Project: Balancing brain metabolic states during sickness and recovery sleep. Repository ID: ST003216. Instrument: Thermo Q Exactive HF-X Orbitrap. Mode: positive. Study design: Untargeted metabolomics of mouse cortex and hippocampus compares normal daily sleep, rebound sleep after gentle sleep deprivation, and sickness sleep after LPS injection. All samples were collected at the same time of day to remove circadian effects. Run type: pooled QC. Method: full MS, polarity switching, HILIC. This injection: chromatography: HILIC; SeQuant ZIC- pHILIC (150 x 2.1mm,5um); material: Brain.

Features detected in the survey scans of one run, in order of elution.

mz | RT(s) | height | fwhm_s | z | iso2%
122.0810 | 1047 | 2.6e6 | 12 | - | -
199.9870 | 1047 | 1.2e6 | 151 | - | -
212.1208 | 1047 | 3.8e5 | 71 | - | -
176.9903 | 1048 | 5.5e5 | 14 | - | -
135.1014 | 1049 | 3.2e6 | 10 | - | -
130.0498 | 1049 | 2.4e6 | 8 | - | -
176.9756 | 1050 | 6.7e5 | 64 | - | -
212.0900 | 1050 | 4.4e5 | 11 | - | -
104.0705 | 1051 | 4.9e6 | 21 | - | -
176.9885 | 1051 | 3.1e5 | 9 | - | -
217.1068 | 1052 | 2.5e6 | 27 | - | -
176.9668 | 1053 | 6.1e5 | 18 | - | -
728.8062 | 1058 | 5.1e5 | 126 | - | -
124.0869 | 1059 | 8.6e5 | 39 | - | -
194.0038 | 1059 | 2.7e5 | 7 | - | -
98.9841 | 1060 | 1.2e6 | 11 | - | -
352.9219 | 1061 | 3.2e5 | 45 | - | -
130.0498 | 1064 | 2.6e6 | 11 | - | -
176.9668 | 1064 | 6.7e5 | 12 | - | -
157.1222 | 1064 | 5.6e5 | 326 | - | -
212.0892 | 1064 | 4.5e5 | 23 | - | -
193.9928 | 1064 | 2.7e5 | 27 | - | -
193.9934 | 1064 | 2.6e5 | 9 | - | -
143.1066 | 1065 | 1.4e6 | 355 | - | -
111.1167 | 1065 | 7.3e5 | 275 | - | -
374.9044 | 1065 | 5.0e5 | 129 | - | -
536.8841 | 1065 | 4.0e5 | 131 | - | -
220.1819 | 1065 | 3.5e5 | 62 | - | -
86.0599 | 1066 | 1.3e6 | 88 | - | -
530.9026 | 1066 | 3.1e5 | 124 | - | -
98.9841 | 1068 | 1.1e6 | 12 | - | -
194.0844 | 1070 | 4.9e6 | 35 | 1 | -
104.0705 | 1070 | 4.6e6 | 9 | - | -
114.0662 | 1070 | 4.1e6 | 34 | - | -
132.1018 | 1070 | 2.5e6 | 25 | - | -
176.9738 | 1070 | 1.2e6 | 6 | - | -
176.9521 | 1072 | 5.4e5 | 108 | - | -
280.9933 | 1073 | 8.7e5 | 159 | - | -
135.1015 | 1076 | 3.4e6 | 316 | - | -
178.9753 | 1078 | 1.1e6 | 152 | - | -
257.9773 | 1078 | 5.1e5 | 112 | - | -
129.0909 | 1079 | 9.7e5 | 192 | - | -
176.9755 | 1079 | 6.1e5 | 54 | - | -
352.9474 | 1079 | 3.2e5 | 44 | - | -
124.0968 | 1081 | 2.2e6 | 33 | - | -
132.1018 | 1081 | 2.1e6 | 8 | - | -
124.0869 | 1082 | 8.9e5 | 14 | - | -
217.1796 | 1083 | 2.9e5 | 97 | - | -
114.0662 | 1084 | 4.6e6 | 20 | - | -
130.0498 | 1084 | 2.8e6 | 16 | - | -
158.9606 | 1084 | 2.6e6 | 112 | - | -
98.9841 | 1084 | 1.2e6 | 24 | - | -
115.0753 | 1084 | 1.1e6 | 280 | 1 | -
354.9388 | 1084 | 9.2e5 | 143 | - | -
212.0896 | 1084 | 4.8e5 | 26 | - | -
352.9226 | 1084 | 4.0e5 | 45 | - | -
104.0705 | 1086 | 4.4e6 | 16 | - | -
392.9145 | 1088 | 3.0e5 | 125 | - | -
394.8908 | 1091 | 8.0e5 | 141 | - | -
904.7713 | 1091 | 3.6e5 | 55 | - | -
529.9021 | 1091 | 2.9e5 | 139 | - | -
124.0869 | 1093 | 6.9e5 | 20 | - | -
176.9674 | 1093 | 6.2e5 | 14 | - | -
212.0893 | 1093 | 4.1e5 | 16 | - | -
352.9223 | 1094 | 3.0e5 | 20 | - | -
193.9926 | 1094 | 2.8e5 | 29 | - | -
171.1127 | 1095 | 2.9e6 | 67 | - | -
132.1018 | 1095 | 2.5e6 | 64 | - | -
214.0906 | 1095 | 2.5e6 | 166 | - | -
880.8258 | 1095 | 7.1e5 | 125 | - | -
118.0862 | 1096 | 6.2e6 | 11 | - | -
104.0705 | 1096 | 4.5e6 | 6 | - | -
415.9305 | 1096 | 3.2e5 | 147 | - | -
176.9532 | 1097 | 4.1e5 | 30 | - | -
193.9929 | 1097 | 2.9e5 | 50 | - | -
119.0854 | 1099 | 4.0e5 | 258 | - | -
352.9224 | 1099 | 3.3e5 | 44 | - | -
194.0844 | 1102 | 4.7e6 | 17 | - | -
212.0902 | 1102 | 3.7e5 | 8 | - | -
104.0705 | 1103 | 4.6e6 | 9 | - | -
212.0891 | 1103 | 4.8e5 | 30 | - | -
214.0990 | 1103 | 4.4e5 | 165 | - | -
212.1192 | 1103 | 3.5e5 | 41 | - | -
176.9507 | 1103 | 2.9e5 | 38 | - | -
130.0498 | 1104 | 3.1e6 | 11 | - | -
212.0986 | 1104 | 7.2e5 | 7 | - | -
212.1025 | 1104 | 3.0e5 | 18 | - | -
176.9771 | 1105 | 3.1e5 | 16 | - | -
118.0861 | 1106 | 5.8e6 | 7 | - | -
195.0011 | 1108 | 4.1e5 | 158 | - | -
176.9784 | 1108 | 2.7e5 | 16 | - | -
176.9757 | 1110 | 6.1e5 | 43 | - | -
136.0215 | 1111 | 1.4e6 | 958 | - | -
98.9841 | 1111 | 1.1e6 | 19 | - | -
114.0661 | 1112 | 4.3e6 | 18 | - | -
130.0498 | 1112 | 3.3e6 | 10 | - | -
88.2330 | 1112 | 3.1e5 | 143 | - | -
239.9668 | 1112 | 2.8e5 | 153 | - | -
352.9468 | 1113 | 2.9e5 | 32 | - | -
704.8620 | 1114 | 2.0e6 | 136 | 1 | -
118.0861 | 1115 | 5.7e6 | 9 | - | -
104.0705 | 1115 | 4.4e6 | 14 | - | -
129.1273 | 1118 | 3.1e5 | 203 | - | -
118.0861 | 1121 | 5.9e6 | 5 | - | -
86.0599 | 1121 | 1.2e6 | 12 | - | -
176.9895 | 1121 | 5.1e5 | 12 | - | -
194.0006 | 1122 | 5.9e5 | 12 | - | -
552.8440 | 1123 | 1.4e6 | 131 | 1 | -
98.9841 | 1123 | 1.1e6 | 14 | - | -
353.9380 | 1123 | 9.6e5 | 142 | - | -
101.0596 | 1123 | 7.0e5 | 368 | - | -
118.0861 | 1125 | 6.1e6 | 17 | - | -
393.9194 | 1125 | 4.5e5 | 93 | - | -
114.0661 | 1126 | 4.0e6 | 10 | - | -
130.0498 | 1126 | 3.5e6 | 8 | - | -
235.9662 | 1126 | 1.6e6 | 90 | - | -
212.0892 | 1126 | 3.7e5 | 16 | - | -
160.1331 | 1126 | 2.6e5 | 125 | - | -
86.0599 | 1127 | 1.3e6 | 16 | - | -
124.0868 | 1127 | 6.5e5 | 26 | - | -
212.0895 | 1127 | 3.8e5 | 18 | - | -
352.9476 | 1128 | 2.9e5 | 26 | - | -
124.0967 | 1130 | 2.3e6 | 8 | - | -
376.8926 | 1130 | 1.1e6 | 94 | - | -
550.8678 | 1130 | 8.6e5 | 133 | - | -
259.9661 | 1131 | 6.8e5 | 131 | - | -
352.9234 | 1131 | 2.9e5 | 44 | - | -
371.1005 | 1131 | 2.7e5 | 30 | - | -
176.9770 | 1132 | 2.6e5 | 17 | - | -
98.9841 | 1135 | 1.0e6 | 15 | - | -
369.9612 | 1135 | 8.9e5 | 134 | - | -
176.9899 | 1135 | 5.2e5 | 15 | - | -
726.8305 | 1135 | 2.7e5 | 59 | - | -
552.8565 | 1136 | 1.5e6 | 85 | - | -
728.8225 | 1136 | 5.6e5 | 49 | - | -
176.0553 | 1137 | 1.8e6 | 16 | - | -
411.9172 | 1137 | 4.3e5 | 140 | - | -
352.9245 | 1137 | 2.8e5 | 9 | - | -
194.0844 | 1138 | 4.5e6 | 46 | - | -
176.9911 | 1139 | 3.0e5 | 15 | - | -
148.0604 | 1140 | 4.7e5 | 78 | - | -
176.0553 | 1141 | 2.0e6 | 6 | 1 | -
134.0447 | 1141 | 6.4e5 | 46 | - | -
212.0894 | 1141 | 3.7e5 | 20 | - | -
574.8385 | 1141 | 2.9e5 | 114 | - | -
198.9530 | 1145 | 6.0e6 | 36 | - | -
130.0498 | 1145 | 4.7e6 | 62 | - | -
84.0443 | 1145 | 5.5e5 | 110 | - | -
158.0447 | 1145 | 4.1e5 | 29 | - | -
398.8746 | 1145 | 2.9e5 | 23 | - | -
124.0967 | 1146 | 2.4e6 | 220 | - | -
254.9482 | 1146 | 6.1e5 | 83 | - | -
123.0402 | 1146 | 4.9e5 | 168 | - | -
119.0395 | 1146 | 4.2e5 | 55 | - | -
253.9642 | 1146 | 3.2e5 | 99 | - | -
236.9377 | 1148 | 3.8e5 | 95 | - | -
212.1008 | 1149 | 3.7e5 | 13 | - | -
416.8725 | 1149 | 3.1e5 | 19 | - | -
223.0634 | 1152 | 1.0e6 | 13 | - | -
271.9746 | 1153 | 2.9e5 | 67 | - | -
104.0705 | 1154 | 4.7e6 | 11 | - | -
114.0661 | 1154 | 4.5e6 | 32 | - | -
171.1127 | 1154 | 3.2e6 | 97 | - | -
122.0811 | 1154 | 3.1e6 | 98 | - | -
136.0617 | 1154 | 2.5e6 | 154 | - | -
220.9349 | 1154 | 8.3e5 | 18 | - | -
143.0395 | 1154 | 4.4e5 | 71 | - | -
220.1330 | 1156 | 4.3e5 | 11 | - | -
201.1483 | 1156 | 4.0e5 | 11 | - | -
383.2170 | 1156 | 3.3e5 | 13 | - | -
217.1069 | 1157 | 2.5e6 | 153 | - | -
228.1956 | 1157 | 1.4e6 | 9 | 1 | -
234.1850 | 1157 | 8.0e5 | 10 | 1 | -
161.0960 | 1157 | 8.0e5 | 16 | - | -
280.1620 | 1157 | 4.7e5 | 17 | - | -
365.2063 | 1157 | 2.8e5 | 9 | - | -
229.1796 | 1157 | 2.7e5 | 10 | - | -
177.1273 | 1157 | 2.6e5 | 14 | - | -
355.2837 | 1159 | 6.0e6 | 8 | 1 | 2
327.2525 | 1159 | 5.0e6 | 7 | 1 | -
488.3938 | 1159 | 4.7e6 | 8 | 1 | 4
132.1018 | 1159 | 3.1e6 | 32 | - | -
663.4526 | 1159 | 2.1e6 | 6 | 1 | 11
276.9301 | 1159 | 7.2e5 | 19 | - | -
680.4792 | 1159 | 6.6e5 | 6 | 1 | -
419.3149 | 1159 | 5.9e5 | 8 | 1 | -
194.1174 | 1159 | 5.1e5 | 183 | - | -
275.1749 | 1159 | 4.5e5 | 7 | - | -
310.3099 | 1159 | 4.1e5 | 7 | - | -
95.0855 | 1159 | 3.5e5 | 125 | - | -
447.3462 | 1159 | 3.3e5 | 9 | 1 | -
194.1538 | 1159 | 2.7e5 | 10 | - | -
245.2010 | 1159 | 2.7e5 | 10 | - | -
236.9088 | 1159 | 2.7e5 | 19 | - | -
247.1802 | 1160 | 2.0e6 | 7 | 1 | -
647.4577 | 1160 | 2.0e6 | 7 | 1 | 11
233.1897 | 1160 | 1.9e6 | 7 | 1 | -
383.3149 | 1160 | 1.8e6 | 7 | 1 | -
572.4876 | 1160 | 1.3e6 | 8 | 1 | -
224.2006 | 1160 | 9.7e5 | 8 | 1 | -
